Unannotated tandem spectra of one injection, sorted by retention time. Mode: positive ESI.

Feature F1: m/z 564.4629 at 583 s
{"mz": [88.079, 129.051, 154.993, 175.112, 184.076, 209.084, 226.249, 237.148, 265.150, 270.280, 271.278, 273.284, 277.219, 281.297, 282.280, 288.284, 321.208, 322.211, 323.998, 346.050, 409.299, 409.332, 489.776, 518.552, 546.452, 547.459, 561.328, 564.460], "intensity": [1, 2, 1, 5, 5, 2, 1, 2, 5, 31, 3, 1, 1, 3, 2, 2, 13, 4, 1, 1, 2, 2, 1, 2, 3, 1, 2, 100]}

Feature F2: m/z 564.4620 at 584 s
{"mz": [111.112, 125.002, 139.112, 165.021, 175.115, 184.074, 193.125, 209.088, 210.973, 242.774, 265.143, 268.278, 270.281, 271.287, 272.289, 291.019, 291.169, 321.210, 322.206, 343.199, 359.241, 425.372, 546.409, 546.451, 561.321, 562.379, 562.431, 564.464], "intensity": [1, 1, 3, 1, 2, 7, 2, 2, 2, 2, 3, 1, 25, 5, 1, 1, 1, 8, 1, 1, 1, 1, 1, 1, 2, 2, 1, 100]}

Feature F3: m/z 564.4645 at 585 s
{"mz": [123.087, 137.096, 139.112, 166.076, 175.110, 176.114, 184.073, 208.955, 209.081, 221.122, 243.051, 270.280, 271.284, 281.300, 308.101, 321.208, 322.210, 358.749, 408.795, 486.164, 497.730, 521.009, 546.469, 561.377, 562.342, 562.412, 562.493, 564.462], "intensity": [1, 2, 1, 1, 2, 1, 5, 1, 2, 1, 1, 26, 10, 2, 1, 5, 1, 2, 3, 1, 1, 1, 1, 1, 2, 2, 1, 100]}

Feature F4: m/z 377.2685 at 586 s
{"mz": [102.090, 124.900, 129.069, 143.051, 146.058, 167.035, 174.973, 195.006, 226.775, 231.792, 240.097, 246.958, 251.049, 251.259, 281.080, 282.071, 305.216, 314.950, 335.156, 341.066, 342.180, 348.156, 350.895, 374.346, 375.197, 375.308, 377.265], "intensity": [11, 11, 6, 9, 9, 8, 10, 12, 7, 5, 6, 5, 8, 15, 6, 8, 8, 11, 5, 13, 5, 6, 12, 9, 17, 4, 100]}

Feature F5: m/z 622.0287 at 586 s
{"mz": [122.065, 125.992, 184.077, 245.939, 247.934, 263.955, 269.938, 271.152, 277.085, 285.956, 287.951, 311.911, 322.270, 331.953, 351.962, 359.065, 393.971, 395.971, 415.976, 455.996, 475.987, 477.985, 525.375, 540.001, 558.018, 613.320, 619.371, 622.029], "intensity": [3, 3, 4, 6, 4, 3, 3, 4, 3, 3, 4, 3, 4, 4, 5, 3, 6, 4, 5, 5, 7, 7, 5, 12, 11, 3, 7, 100]}

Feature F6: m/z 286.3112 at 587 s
{"mz": [83.086, 131.104, 184.075, 187.930, 195.098, 207.053, 219.149, 228.231, 233.124, 233.903, 238.231, 242.850, 244.881, 244.909, 248.881, 256.888, 260.031, 261.905, 270.275, 271.222, 276.876, 279.911, 281.908, 283.933, 284.303, 284.333, 286.313], "intensity": [5, 4, 7, 5, 7, 9, 11, 9, 8, 8, 9, 5, 7, 7, 5, 5, 5, 8, 8, 10, 8, 8, 7, 7, 11, 11, 100]}

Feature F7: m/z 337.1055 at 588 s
{"mz": [97.102, 169.017, 176.962, 209.976, 223.870, 224.072, 254.948, 271.983, 279.983, 292.822, 294.905, 319.215, 320.969, 321.672, 323.108, 326.001, 332.243, 335.128, 335.181, 335.271, 335.382, 337.104], "intensity": [7, 7, 5, 7, 4, 6, 5, 4, 7, 11, 7, 7, 8, 7, 5, 11, 3, 6, 8, 8, 4, 100]}

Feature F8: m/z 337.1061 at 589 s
{"mz": [175.046, 186.981, 218.903, 249.096, 251.040, 254.780, 271.980, 275.114, 285.895, 290.892, 293.308, 293.823, 313.171, 313.872, 331.155, 334.933, 335.149, 335.184, 335.264, 337.105], "intensity": [7, 12, 9, 7, 10, 6, 7, 8, 8, 7, 7, 7, 12, 11, 11, 10, 8, 5, 9, 100]}

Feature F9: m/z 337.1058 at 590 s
{"mz": [112.990, 123.119, 177.118, 189.036, 227.064, 227.109, 237.027, 249.071, 252.103, 274.066, 276.921, 278.087, 278.245, 278.900, 294.911, 304.313, 312.986, 318.031, 335.169, 335.222, 335.253, 337.106], "intensity": [8, 10, 8, 10, 7, 5, 5, 7, 4, 8, 6, 6, 8, 5, 12, 6, 5, 10, 7, 6, 7, 100]}

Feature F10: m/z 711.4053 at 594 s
{"mz": [153.053, 156.085, 183.028, 184.073, 200.008, 265.269, 277.938, 344.315, 374.038, 417.233, 420.160, 468.572, 503.312, 504.370, 531.628, 604.997, 625.821, 637.062, 654.339, 655.343, 656.360, 661.555, 667.522, 690.351, 695.869, 708.358, 709.387, 711.410], "intensity": [2, 3, 2, 8, 2, 2, 2, 2, 2, 3, 2, 2, 3, 3, 2, 2, 2, 3, 2, 4, 4, 2, 2, 2, 3, 2, 8, 100]}

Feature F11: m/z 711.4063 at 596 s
{"mz": [166.084, 175.085, 184.074, 185.073, 219.170, 299.988, 341.313, 343.211, 378.334, 396.094, 402.307, 430.133, 465.798, 477.315, 491.673, 493.797, 506.383, 530.574, 539.996, 546.281, 581.379, 618.712, 627.538, 644.389, 645.084, 655.318, 691.455, 711.407], "intensity": [10, 12, 39, 10, 11, 11, 9, 13, 9, 10, 10, 9, 10, 12, 10, 12, 10, 9, 10, 10, 12, 14, 9, 12, 10, 19, 11, 100]}

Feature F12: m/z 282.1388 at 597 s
{"mz": [109.085, 147.104, 169.004, 194.080, 207.093, 208.104, 215.107, 217.120, 218.070, 219.117, 220.111, 220.879, 222.119, 223.127, 229.127, 241.117, 243.113, 244.100, 245.024, 250.133, 251.975, 252.129, 252.169, 253.138, 257.050, 257.963, 264.123, 282.139], "intensity": [8, 9, 15, 8, 42, 8, 20, 12, 14, 10, 23, 7, 27, 25, 23, 12, 16, 12, 13, 16, 15, 70, 18, 17, 8, 9, 20, 100]}

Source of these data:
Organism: Mus musculus
Acquired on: Bruker impact HD (Q-TOF)
Preparation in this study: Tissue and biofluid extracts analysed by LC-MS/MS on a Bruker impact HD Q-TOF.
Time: embryonic day 17.5
Material: fetal liver
Treatment: saline (vehicle control)
Study: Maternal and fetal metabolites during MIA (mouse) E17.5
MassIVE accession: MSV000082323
